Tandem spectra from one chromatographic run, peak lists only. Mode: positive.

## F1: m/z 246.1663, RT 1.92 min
85.0268 [30.4]
86.0954 [36.8]
144.0320 [16.1]
182.9569 [16.1]
187.0949 [32.4]
200.0056 [17.0]
203.1052 [16.7]
204.9730 [17.8]
207.0956 [17.5]
212.0743 [17.8]
216.0636 [23.1]
218.0869 [15.8]
229.1214 [21.6]
246.1672 [100.0]

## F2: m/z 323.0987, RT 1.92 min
122.0386 [22.7]
145.0225 [26.2]
185.0194 [25.4]
233.0713 [35.2]
235.0915 [27.7]
251.0823 [37.1]
265.1338 [24.2]
271.1466 [24.6]
277.0949 [100.0]
290.0535 [24.6]
301.0533 [24.2]
303.9575 [27.0]
305.1697 [23.4]
321.0156 [25.0]

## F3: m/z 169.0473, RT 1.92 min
77.9399 [66.3]
87.0751 [62.5]
109.0576 [63.8]
122.0671 [42.5]
125.0559 [67.5]
133.0612 [70.0]
139.9812 [42.5]
141.0564 [87.5]
145.0393 [81.3]
148.0364 [70.0]
148.0548 [100.0]
151.0676 [63.8]
151.9460 [51.3]
161.0602 [90.0]

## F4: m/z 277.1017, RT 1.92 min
116.0350 [100.0]
118.0439 [56.8]
149.0236 [57.7]
155.1024 [63.1]
159.0936 [61.3]
162.0366 [54.1]
185.0816 [51.4]
189.1298 [53.2]
216.9803 [50.5]
223.0556 [65.8]
233.1213 [68.5]
252.9875 [57.7]
260.1103 [55.9]
275.1036 [90.1]

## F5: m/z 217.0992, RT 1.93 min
114.0540 [27.4]
123.0432 [30.8]
124.0387 [27.9]
135.9232 [23.9]
143.0734 [42.8]
144.0782 [66.2]
157.0518 [26.9]
158.1161 [23.4]
172.1304 [25.4]
177.9999 [23.4]
181.0720 [31.3]
183.1077 [27.9]
204.0195 [28.4]
217.1010 [100.0]

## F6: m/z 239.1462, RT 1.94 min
86.0954 [8.1]
89.0581 [43.6]
97.0258 [7.5]
105.0303 [11.6]
133.0855 [33.8]
135.0985 [7.1]
137.1302 [9.3]
139.0527 [9.2]
177.1161 [15.6]
183.0997 [7.7]
214.0731 [7.6]
220.0785 [8.1]
223.0983 [7.4]
239.1499 [100.0]

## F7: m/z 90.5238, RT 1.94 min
79.0169 [100.0]
79.3041 [8.4]
79.3289 [17.4]
80.3230 [9.7]
81.5207 [43.2]
88.0207 [78.7]
88.4661 [20.6]
88.5204 [32.9]

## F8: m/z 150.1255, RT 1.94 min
85.0625 [4.6]
91.0534 [5.7]
108.9870 [4.3]
110.0054 [4.3]
113.9435 [4.7]
118.0050 [5.5]
119.0516 [4.3]
128.0246 [4.5]
132.0042 [10.7]
135.1005 [4.6]
138.0570 [5.0]
146.0454 [7.0]
147.0428 [5.7]
150.1281 [100.0]

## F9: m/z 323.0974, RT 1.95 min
137.0719 [21.1]
180.9971 [17.9]
189.0428 [17.6]
203.0656 [18.2]
203.1223 [17.0]
233.0674 [39.0]
251.0743 [29.9]
255.0717 [17.0]
268.0781 [24.3]
277.0941 [100.0]
278.0957 [19.1]
284.0818 [17.3]
295.1115 [18.2]
321.1299 [17.9]

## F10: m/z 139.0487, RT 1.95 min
79.0248 [15.9]
95.0267 [11.2]
104.0290 [13.5]
115.0189 [17.7]
121.0271 [14.6]
126.0394 [16.4]
139.0479 [100.0]

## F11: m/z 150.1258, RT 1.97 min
91.0474 [4.6]
110.0096 [3.9]
120.9725 [4.7]
121.0250 [4.6]
128.0270 [3.6]
128.0427 [5.8]
131.9986 [17.9]
133.0329 [5.5]
135.0986 [4.7]
138.0454 [5.2]
139.0302 [4.6]
141.0571 [4.5]
148.0341 [3.8]
150.1278 [100.0]

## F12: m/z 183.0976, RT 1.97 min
97.9656 [56.1]
111.0412 [16.5]
123.0782 [25.8]
124.9893 [16.5]
128.1418 [16.2]
130.0481 [16.9]
141.0879 [27.0]
141.9590 [71.1]
143.9607 [33.2]
155.1150 [26.7]
159.0662 [16.5]
159.9657 [38.4]
165.0887 [25.0]
183.0981 [100.0]

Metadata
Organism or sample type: Homo sapiens
MS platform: maXis
Study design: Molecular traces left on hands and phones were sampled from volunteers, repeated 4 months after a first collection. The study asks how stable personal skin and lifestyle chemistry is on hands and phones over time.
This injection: extract: ethanol-water (1:1); method: maXis Impact, ESI positive; time: 4 months after first collection (Time2); material: hand skin swab
Project: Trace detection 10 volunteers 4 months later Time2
